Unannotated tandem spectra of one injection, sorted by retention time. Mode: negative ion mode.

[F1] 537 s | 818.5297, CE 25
|mass/charge|norm. int.|
|:-:|:-:|
|818.5372|1.000|
|327.2303|0.947|
|303.2311|0.528|
|283.2639|0.417|
|283.2379|0.303|
|255.2310|0.270|
|281.2463|0.160|
|766.5265|0.153|
|508.3051|0.137|
|750.4894|0.116|
|110.9168|0.110|
|262.1607|0.095|
|664.7843|0.092|
|620.8244|0.089|
|453.3377|0.089|
|87.9174|0.085|
|164.1837|0.084|
|100.0263|0.082|

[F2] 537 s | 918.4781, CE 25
|mass/charge|norm. int.|
|:-:|:-:|
|112.9837|1.000|
|918.4786|0.458|
|254.9561|0.185|
|225.8226|0.108|
|608.2579|0.093|
|236.9452|0.085|
|110.9125|0.077|
|458.7437|0.070|

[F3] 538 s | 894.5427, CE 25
|mass/charge|norm. int.|
|:-:|:-:|
|112.9838|1.000|

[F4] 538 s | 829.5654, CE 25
|mass/charge|norm. int.|
|:-:|:-:|
|304.2343|1.000|
|769.5441|0.784|
|303.2307|0.684|
|305.2372|0.614|
|256.2343|0.393|
|255.2312|0.341|
|768.5433|0.179|
|306.2400|0.176|
|257.2371|0.163|
|482.3118|0.076|
|767.5374|0.072|
|260.2449|0.068|
|481.3075|0.065|
|168.0415|0.055|
|259.2418|0.052|
|224.0674|0.038|
|96.9586|0.036|
|258.2404|0.032|

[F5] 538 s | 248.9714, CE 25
|mass/charge|norm. int.|
|:-:|:-:|
|248.9714|1.000|
|226.8088|0.033|
|190.7705|0.009|
|93.8950|0.008|

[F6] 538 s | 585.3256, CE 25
|mass/charge|norm. int.|
|:-:|:-:|
|159.0828|1.000|
|110.9215|0.049|
|427.9862|0.046|
|220.8399|0.043|
|236.9138|0.043|
|265.2957|0.041|
|110.9095|0.041|
|506.2431|0.040|
|144.8808|0.040|
|427.9096|0.040|
|90.9969|0.036|

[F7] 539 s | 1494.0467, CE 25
|mass/charge|norm. int.|
|:-:|:-:|
|327.2305|1.000|
|762.5030|0.832|
|255.2309|0.688|
|283.2411|0.390|
|452.2749|0.178|
|140.0103|0.063|
|229.1939|0.060|
|763.5061|0.060|
|328.2343|0.044|
|434.2609|0.043|
|196.0362|0.040|
|277.2156|0.039|
|762.3447|0.038|

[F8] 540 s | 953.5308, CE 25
|mass/charge|norm. int.|
|:-:|:-:|
|885.5443|1.000|
|241.0100|0.185|
|283.2622|0.182|
|303.2304|0.181|
|419.2550|0.116|
|581.3068|0.100|
|152.9939|0.031|
|222.9994|0.030|
|381.2430|0.030|

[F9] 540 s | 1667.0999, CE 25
|mass/charge|norm. int.|
|:-:|:-:|
|885.5443|1.000|
|303.2306|0.233|
|283.2622|0.221|
|241.0099|0.200|
|419.2539|0.120|
|581.3060|0.109|
|886.5474|0.063|
|152.9939|0.061|
|222.9993|0.043|
|78.9573|0.037|
|98.3928|0.037|

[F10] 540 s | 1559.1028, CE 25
|mass/charge|norm. int.|
|:-:|:-:|
|303.2308|1.000|
|253.2154|0.913|
|255.2311|0.684|
|716.5192|0.673|
|766.5347|0.670|
|480.3055|0.152|
|717.5214|0.054|
|767.5327|0.049|
|259.2399|0.047|
|304.2329|0.046|
|254.2189|0.039|
|776.5350|0.037|
|301.5262|0.032|

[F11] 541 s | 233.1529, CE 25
|mass/charge|norm. int.|
|:-:|:-:|
|233.1531|1.000|
|159.0643|0.341|
|97.0642|0.173|
|188.9415|0.094|
|100.9247|0.048|
|116.9188|0.041|
|176.9407|0.033|

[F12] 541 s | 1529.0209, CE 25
|mass/charge|norm. int.|
|:-:|:-:|
|327.2307|1.000|
|255.2311|0.829|
|763.5072|0.668|
|328.2339|0.598|
|283.2411|0.420|
|256.2345|0.366|
|762.5032|0.361|
|764.5104|0.359|
|284.2446|0.231|
|452.2762|0.171|
|329.2364|0.116|
|453.2781|0.116|
|140.0102|0.105|
|196.0361|0.064|
|229.1939|0.051|
|257.2376|0.051|
|285.2478|0.043|
|78.9575|0.038|

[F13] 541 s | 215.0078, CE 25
|mass/charge|norm. int.|
|:-:|:-:|
|215.0079|1.000|
|215.0573|0.009|
|215.0468|0.006|
|215.1265|0.005|

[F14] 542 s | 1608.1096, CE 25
|mass/charge|norm. int.|
|:-:|:-:|
|303.2307|1.000|
|766.5346|0.746|
|255.2309|0.347|
|480.3076|0.086|
|259.2420|0.056|
|301.5279|0.045|

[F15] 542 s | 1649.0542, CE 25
|mass/charge|norm. int.|
|:-:|:-:|
|885.5446|1.000|
|303.2307|0.227|
|283.2622|0.213|
|241.0099|0.199|
|419.2540|0.118|
|886.5476|0.109|
|581.3065|0.103|
|152.9940|0.063|
|222.9994|0.044|
|78.9573|0.039|
|98.3929|0.037|
|297.0359|0.033|

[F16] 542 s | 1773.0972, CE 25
|mass/charge|norm. int.|
|:-:|:-:|
|885.5446|1.000|
|303.2307|0.205|
|283.2623|0.198|
|241.0099|0.176|
|419.2544|0.108|
|581.3066|0.087|
|152.9939|0.051|
|222.9993|0.039|
|886.5453|0.037|
|98.3928|0.036|
|78.9573|0.035|

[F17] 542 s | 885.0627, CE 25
|mass/charge|norm. int.|
|:-:|:-:|
|588.6313|1.000|
|792.6252|0.928|
|317.6628|0.915|
|687.7950|0.910|
|206.9525|0.866|
|278.2922|0.806|

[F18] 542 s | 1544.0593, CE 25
|mass/charge|norm. int.|
|:-:|:-:|
|327.2305|1.000|
|762.5035|0.902|
|255.2310|0.685|
|283.2410|0.390|
|452.2751|0.196|
|229.1945|0.061|
|140.0099|0.051|
|196.0361|0.042|
|301.5369|0.036|
|84.7217|0.033|

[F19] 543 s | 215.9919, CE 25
|mass/charge|norm. int.|
|:-:|:-:|
|215.9915|1.000|
|144.0073|0.023|
|172.0018|0.005|

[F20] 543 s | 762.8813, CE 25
|mass/charge|norm. int.|
|:-:|:-:|
|327.2306|1.000|
|255.2310|0.794|
|283.2411|0.431|
|452.2749|0.193|
|229.1944|0.066|
|140.0100|0.065|
|196.0364|0.050|
|434.2649|0.033|

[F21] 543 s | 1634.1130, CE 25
|mass/charge|norm. int.|
|:-:|:-:|
|303.2304|1.000|
|792.5506|0.555|
|766.5385|0.396|
|255.2315|0.394|
|301.5506|0.264|
|329.2469|0.247|
|281.2473|0.183|
|480.3069|0.097|
|301.5127|0.096|
|327.2299|0.093|
|145.3147|0.077|
|280.4657|0.076|
|301.6953|0.069|
|281.5943|0.067|
|133.5092|0.065|

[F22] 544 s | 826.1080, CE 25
|mass/charge|norm. int.|
|:-:|:-:|
|754.9504|1.000|
|155.4300|0.863|
|466.6081|0.849|
|509.0666|0.823|
|83.3185|0.807|
|366.3604|0.760|
|94.7346|0.688|

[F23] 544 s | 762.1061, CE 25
|mass/charge|norm. int.|
|:-:|:-:|
|269.7276|1.000|
|224.7926|0.916|
|380.1099|0.878|
|124.8421|0.804|

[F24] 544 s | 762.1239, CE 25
|mass/charge|norm. int.|
|:-:|:-:|
|327.2307|1.000|
|255.2311|0.631|
|283.2411|0.373|
|452.2751|0.183|
|229.1937|0.053|
|196.0362|0.052|
|140.0096|0.045|

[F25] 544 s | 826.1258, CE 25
|mass/charge|norm. int.|
|:-:|:-:|
|303.2302|1.000|
|206.2281|0.926|
|718.0518|0.861|
|84.0120|0.800|
|580.4274|0.759|

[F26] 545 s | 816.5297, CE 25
|mass/charge|norm. int.|
|:-:|:-:|
|303.2308|1.000|
|766.5392|0.545|
|255.2309|0.311|
|327.2289|0.174|
|281.2450|0.139|
|110.9321|0.083|
|107.8479|0.071|

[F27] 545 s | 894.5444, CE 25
|mass/charge|norm. int.|
|:-:|:-:|
|112.9838|1.000|

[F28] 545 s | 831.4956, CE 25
|mass/charge|norm. int.|
|:-:|:-:|
|763.5067|1.000|
|327.2303|0.726|
|255.2312|0.652|
|328.2341|0.588|
|256.2354|0.377|
|283.2408|0.276|
|284.2440|0.207|
|304.2350|0.167|
|305.2365|0.165|
|452.2733|0.158|
|453.2786|0.118|
|771.5506|0.084|
|303.2329|0.076|
|523.5226|0.071|
|741.2527|0.063|
|304.7910|0.058|
|524.9200|0.058|
|110.9173|0.050|

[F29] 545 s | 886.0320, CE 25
|mass/charge|norm. int.|
|:-:|:-:|
|303.2306|1.000|
|283.2621|0.938|
|241.0099|0.856|
|419.2538|0.525|
|581.3062|0.448|
|152.9938|0.270|
|222.9993|0.200|
|297.0357|0.139|
|599.3154|0.119|
|78.9573|0.115|
|259.2417|0.081|
|259.0208|0.078|
|601.2755|0.076|
|439.2213|0.055|
|315.0454|0.047|
|437.2650|0.033|
|96.9677|0.032|

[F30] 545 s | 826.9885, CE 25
|mass/charge|norm. int.|
|:-:|:-:|
|303.2307|1.000|
|766.5347|0.497|
|255.2309|0.342|
|480.3057|0.093|
|259.2408|0.046|

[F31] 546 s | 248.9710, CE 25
|mass/charge|norm. int.|
|:-:|:-:|
|248.9713|1.000|
|219.8195|0.009|

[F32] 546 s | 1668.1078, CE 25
|mass/charge|norm. int.|
|:-:|:-:|
|885.5447|1.000|
|303.2307|0.191|
|283.2622|0.185|
|241.0098|0.167|
|581.3074|0.120|
|419.2543|0.104|
|152.9942|0.059|
|301.5283|0.049|
|886.5443|0.047|
|78.9574|0.044|
|98.3929|0.033|
|222.9993|0.031|

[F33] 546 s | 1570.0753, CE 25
|mass/charge|norm. int.|
|:-:|:-:|
|327.2306|1.000|
|762.5036|0.488|
|255.2311|0.440|
|283.2411|0.377|
|788.5190|0.326|
|281.2466|0.309|
|452.2755|0.108|
|478.2906|0.067|
|140.0100|0.065|
|229.1939|0.053|
|763.5021|0.053|
|328.2340|0.044|
|196.0359|0.042|
|789.5273|0.039|

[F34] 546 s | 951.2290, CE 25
|mass/charge|norm. int.|
|:-:|:-:|
|165.0390|1.000|
|223.0264|0.740|
|91.0205|0.675|
|149.0079|0.264|
|239.0584|0.197|
|92.9993|0.094|
|502.1856|0.073|
|187.0279|0.070|
|618.3287|0.065|
|183.1818|0.063|
|89.8820|0.061|
|567.3234|0.059|

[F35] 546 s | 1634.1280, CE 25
|mass/charge|norm. int.|
|:-:|:-:|
|303.2307|1.000|
|792.5504|0.412|
|766.5341|0.397|
|255.2310|0.217|
|281.2464|0.189|
|259.2406|0.058|
|480.3074|0.054|
|304.2333|0.050|
|329.2466|0.041|
|506.3238|0.036|
|767.5397|0.035|
|793.5552|0.033|

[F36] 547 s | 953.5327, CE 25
|mass/charge|norm. int.|
|:-:|:-:|
|885.5461|1.000|
|165.0390|0.770|
|91.0203|0.739|
|223.0260|0.490|
|303.2318|0.260|
|149.0076|0.195|
|283.2615|0.161|
|241.0094|0.160|
|239.0581|0.141|
|225.0232|0.135|
|419.2527|0.128|
|166.0404|0.108|
|224.0269|0.103|
|92.9993|0.101|
|581.3054|0.099|
|152.9935|0.090|
|297.0445|0.077|
|167.0349|0.076|

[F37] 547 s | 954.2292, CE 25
|mass/charge|norm. int.|
|:-:|:-:|
|885.5455|1.000|
|303.2308|0.240|
|283.2621|0.192|
|241.0098|0.164|
|165.0396|0.135|
|91.0202|0.128|
|419.2538|0.121|
|223.0257|0.112|
|581.3058|0.100|
|152.9941|0.068|
|297.0369|0.042|
|149.0080|0.034|
|599.3148|0.034|

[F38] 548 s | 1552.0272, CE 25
|mass/charge|norm. int.|
|:-:|:-:|
|327.2303|1.000|
|281.2458|0.432|
|283.2399|0.361|
|762.4951|0.354|
|788.5228|0.344|
|255.2312|0.270|
|452.2783|0.105|
|231.2154|0.087|
|1367.1874|0.079|
|267.3146|0.078|
|168.0241|0.075|
|915.1547|0.073|
|112.3781|0.070|
|301.5645|0.069|
|215.9865|0.068|
|136.6821|0.066|
|261.7982|0.066|
|255.3531|0.064|

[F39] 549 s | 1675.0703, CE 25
|mass/charge|norm. int.|
|:-:|:-:|
|885.5518|1.000|
|241.0093|0.384|
|283.2607|0.313|
|231.5459|0.312|
|936.9847|0.305|
|303.2287|0.288|
|301.5462|0.277|
|112.8045|0.268|
|408.8039|0.265|
|98.2566|0.258|
|455.5871|0.251|
|130.9066|0.246|
|278.1925|0.240|
|80.9804|0.240|
|123.8542|0.231|
|1022.3976|0.231|
|431.6887|0.230|
|78.8044|0.202|

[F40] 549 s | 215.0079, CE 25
|mass/charge|norm. int.|
|:-:|:-:|
|215.0079|1.000|
|214.9591|0.008|
|215.1269|0.005|

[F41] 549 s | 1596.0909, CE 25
|mass/charge|norm. int.|
|:-:|:-:|
|327.2308|1.000|
|788.5182|0.897|
|281.2463|0.711|
|283.2403|0.401|
|478.2943|0.129|
|301.5309|0.102|
|789.5144|0.060|
|196.0365|0.054|
|327.2754|0.051|
|229.1959|0.049|
|140.0103|0.047|
|87.6126|0.040|
|1411.2136|0.038|
|283.2695|0.036|
|110.9210|0.034|
|149.0723|0.033|
|460.2849|0.033|
|962.9257|0.033|

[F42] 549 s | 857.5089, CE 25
|mass/charge|norm. int.|
|:-:|:-:|
|789.5214|1.000|
|327.2306|0.973|
|281.2462|0.824|
|328.2350|0.620|
|282.2502|0.452|
|283.2408|0.406|
|284.2434|0.233|
|857.5134|0.149|
|304.2342|0.147|
|305.2380|0.147|
|303.2317|0.128|
|478.2922|0.118|
|479.2947|0.110|
|788.5211|0.100|
|140.0105|0.073|
|306.2400|0.066|
|229.1922|0.065|
|168.0278|0.063|

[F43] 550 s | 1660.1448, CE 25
|mass/charge|norm. int.|
|:-:|:-:|
|303.2307|1.000|
|792.5499|0.779|
|281.2462|0.358|
|506.3180|0.081|
|259.2395|0.061|
|793.5422|0.052|
|329.2463|0.033|

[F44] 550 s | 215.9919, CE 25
|mass/charge|norm. int.|
|:-:|:-:|
|215.9913|1.000|
|144.0075|0.023|

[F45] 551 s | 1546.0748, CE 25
|mass/charge|norm. int.|
|:-:|:-:|
|327.2306|1.000|
|788.5185|0.734|
|281.2465|0.730|
|283.2410|0.373|
|478.2903|0.171|
|140.0100|0.059|
|229.1945|0.050|
|789.5211|0.050|
|196.0362|0.043|
|328.2340|0.031|

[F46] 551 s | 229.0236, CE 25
|mass/charge|norm. int.|
|:-:|:-:|
|229.0236|1.000|
|211.1323|0.014|

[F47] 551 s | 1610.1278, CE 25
|mass/charge|norm. int.|
|:-:|:-:|
|279.2306|1.000|
|303.2301|0.845|
|742.5359|0.612|
|255.2313|0.522|
|792.5505|0.402|
|301.5463|0.362|
|281.2455|0.269|
|743.5383|0.215|
|327.2319|0.205|
|1239.9939|0.138|
|819.3630|0.124|
|952.0972|0.122|
|790.5272|0.119|
|1070.4139|0.099|
|75.5239|0.098|
|241.1661|0.094|
|91.2274|0.094|
|172.4653|0.093|

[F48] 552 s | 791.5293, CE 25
|mass/charge|norm. int.|
|:-:|:-:|
|328.2337|1.000|
|282.2502|0.852|
|791.5306|0.795|
|327.2296|0.584|
|329.2365|0.567|
|281.2474|0.555|
|284.2448|0.491|
|283.2499|0.489|
|285.2491|0.283|
|330.2413|0.232|
|479.2915|0.187|
|480.2981|0.126|
|742.1785|0.115|
|140.0106|0.104|
|481.3005|0.097|
|378.2472|0.087|
|444.6510|0.084|

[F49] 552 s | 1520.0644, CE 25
|mass/charge|norm. int.|
|:-:|:-:|
|327.2307|1.000|
|762.5035|0.993|
|255.2314|0.718|
|283.2411|0.421|
|452.2751|0.185|
|763.5057|0.126|
|140.0097|0.075|
|328.2376|0.070|
|434.2647|0.055|
|229.1947|0.049|
|1112.9092|0.041|
|625.0838|0.035|
|133.2637|0.034|
|130.9146|0.033|
|117.5046|0.031|

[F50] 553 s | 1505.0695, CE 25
|mass/charge|norm. int.|
|:-:|:-:|
|281.2469|1.000|
|747.5182|0.967|
|255.2302|0.335|
|301.5527|0.245|
|655.5963|0.120|
|358.7721|0.106|
|362.0777|0.101|
|301.5204|0.101|
|85.0995|0.098|
|177.0010|0.094|
|174.4931|0.092|

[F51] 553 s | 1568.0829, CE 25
|mass/charge|norm. int.|
|:-:|:-:|
|283.2625|1.000|
|723.4925|0.997|
|419.2543|0.785|
|810.5225|0.606|
|152.9938|0.427|
|437.2627|0.264|
|303.2303|0.261|
|78.9573|0.157|
|439.2254|0.137|
|227.3075|0.106|
|301.5443|0.106|
|168.0338|0.070|
|227.2859|0.056|
|327.8993|0.051|
|215.3876|0.049|
|219.1601|0.049|
|142.1262|0.046|
|98.6924|0.043|

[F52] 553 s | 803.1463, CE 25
|mass/charge|norm. int.|
|:-:|:-:|
|279.2309|1.000|
|742.5353|0.389|
|255.2310|0.322|
|480.3064|0.061|

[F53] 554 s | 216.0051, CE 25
|mass/charge|norm. int.|
|:-:|:-:|
|144.0072|1.000|

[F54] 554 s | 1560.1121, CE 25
|mass/charge|norm. int.|
|:-:|:-:|
|279.2308|1.000|
|742.5350|0.794|
|255.2310|0.314|
|480.3056|0.059|
|802.5532|0.034|

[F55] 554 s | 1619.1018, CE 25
|mass/charge|norm. int.|
|:-:|:-:|
|861.5474|1.000|
|283.2636|0.243|
|279.2314|0.237|
|226.9259|0.214|
|301.5413|0.201|
|241.0096|0.157|
|419.2549|0.122|
|1282.5170|0.082|
|302.2113|0.075|
|158.4052|0.072|
|125.8923|0.070|
|166.0269|0.067|

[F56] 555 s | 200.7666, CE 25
|mass/charge|norm. int.|
|:-:|:-:|
|139.1107|1.000|
|144.8800|0.727|
|199.1156|0.652|
|183.1003|0.627|
|105.0229|0.533|

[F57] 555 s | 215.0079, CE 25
|mass/charge|norm. int.|
|:-:|:-:|
|215.0078|1.000|
|214.9586|0.009|

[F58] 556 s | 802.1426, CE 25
|mass/charge|norm. int.|
|:-:|:-:|
|742.5363|1.000|
|279.2318|0.990|
|255.2309|0.483|
|110.0222|0.448|
|110.9184|0.445|
|261.2529|0.435|

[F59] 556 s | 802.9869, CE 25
|mass/charge|norm. int.|
|:-:|:-:|
|279.2309|1.000|
|742.5352|0.390|
|255.2310|0.314|
|480.3066|0.051|

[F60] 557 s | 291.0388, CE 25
|mass/charge|norm. int.|
|:-:|:-:|
|291.0392|1.000|
|99.1139|0.032|
|215.9596|0.029|
|94.0493|0.029|

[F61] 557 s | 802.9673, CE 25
|mass/charge|norm. int.|
|:-:|:-:|
|279.2308|1.000|
|742.5350|0.396|
|255.2309|0.305|
|480.3064|0.055|

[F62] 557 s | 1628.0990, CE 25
|mass/charge|norm. int.|
|:-:|:-:|
|112.9841|1.000|
|301.5233|0.477|
|301.5632|0.341|
|1332.3345|0.264|
|201.7069|0.261|
|329.2321|0.251|
|279.2318|0.246|
|136.1778|0.237|
|243.0697|0.234|
|87.6396|0.225|
|294.0208|0.222|

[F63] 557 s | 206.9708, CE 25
|mass/charge|norm. int.|
|:-:|:-:|
|162.9810|1.000|
|206.9708|0.436|
|118.9913|0.139|
|121.0276|0.065|

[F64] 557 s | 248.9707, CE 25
|mass/charge|norm. int.|
|:-:|:-:|
|248.9713|1.000|
|229.3466|0.013|
|78.6594|0.012|

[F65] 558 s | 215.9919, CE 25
|mass/charge|norm. int.|
|:-:|:-:|
|215.9919|1.000|
|144.0070|0.023|

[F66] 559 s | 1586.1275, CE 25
|mass/charge|norm. int.|
|:-:|:-:|
|279.2310|1.000|
|742.5361|0.394|
|768.5497|0.391|
|255.2304|0.240|
|281.2466|0.238|
|303.2307|0.075|
|301.5451|0.062|
|480.3076|0.061|
|304.2347|0.041|
|280.2352|0.034|

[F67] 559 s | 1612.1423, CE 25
|mass/charge|norm. int.|
|:-:|:-:|
|279.2308|1.000|
|768.5495|0.835|
|281.2466|0.522|
|303.2314|0.272|
|304.2355|0.101|
|769.5495|0.090|
|767.5356|0.082|
|255.2312|0.081|
|766.5407|0.079|
|301.5601|0.073|
|280.2346|0.068|
|793.5427|0.061|
|742.5297|0.061|
|506.3224|0.058|
|282.2482|0.039|
|480.3059|0.038|
|85.3945|0.037|
|87.6403|0.032|

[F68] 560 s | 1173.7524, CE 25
|mass/charge|norm. int.|
|:-:|:-:|
|1173.7504|1.000|
|231.2936|0.098|
|257.1541|0.098|
|1119.2881|0.096|
|1054.1487|0.095|
|1072.8379|0.086|
|199.0507|0.083|
|962.5987|0.081|
|621.5105|0.080|
|233.7853|0.078|
|417.7292|0.077|
|253.2860|0.076|
|186.9564|0.075|
|145.0323|0.074|
|150.0226|0.072|
|99.9147|0.068|

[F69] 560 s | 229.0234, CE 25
|mass/charge|norm. int.|
|:-:|:-:|
|229.0236|1.000|
|211.1324|0.015|

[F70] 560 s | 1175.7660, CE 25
|mass/charge|norm. int.|
|:-:|:-:|
|1175.7679|1.000|
|739.4397|0.532|
|957.6081|0.520|
|205.1574|0.453|
|521.2708|0.446|
|277.1793|0.107|
|969.6085|0.084|
|83.0122|0.084|
|479.2610|0.077|
|697.4301|0.072|
|915.5983|0.066|
|257.1519|0.065|
|751.4366|0.053|
|1070.1617|0.050|
|437.2537|0.050|
|470.6955|0.048|
|81.0176|0.039|

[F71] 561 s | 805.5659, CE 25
|mass/charge|norm. int.|
|:-:|:-:|
|280.2343|1.000|
|279.2311|0.819|
|745.5426|0.630|
|281.2374|0.539|
|256.2346|0.294|
|255.2317|0.265|
|744.5390|0.250|
|257.2371|0.173|
|282.2405|0.086|
|481.3116|0.068|
|367.2448|0.044|
|144.8667|0.042|
|779.1177|0.041|
|227.2810|0.041|
|126.9160|0.038|
|135.0544|0.037|
|197.9220|0.033|

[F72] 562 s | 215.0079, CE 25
|mass/charge|norm. int.|
|:-:|:-:|
|215.0079|1.000|
|214.9581|0.008|

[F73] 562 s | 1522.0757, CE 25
|mass/charge|norm. int.|
|:-:|:-:|
|303.2307|1.000|
|738.5034|0.483|
|255.2310|0.381|
|452.2756|0.090|
|739.5056|0.076|
|304.2334|0.066|
|301.5525|0.062|
|259.2400|0.053|
|196.0360|0.031|

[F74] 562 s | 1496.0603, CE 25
|mass/charge|norm. int.|
|:-:|:-:|
|303.2306|1.000|
|738.5038|0.587|
|255.2309|0.383|
|452.2735|0.081|
|303.1926|0.067|
|259.2400|0.043|
|386.4224|0.040|
|109.8425|0.037|
|1390.3112|0.035|

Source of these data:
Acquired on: Thermo Q Exactive Plus Orbitrap
Sample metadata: run type: pooled QC; method: negative mode, reversed phase C18; material: Liver; chromatography: Reversed phase; ACQUITY UPLC CSH C18 (100 x 2.1mm,1.7um)
Dataset: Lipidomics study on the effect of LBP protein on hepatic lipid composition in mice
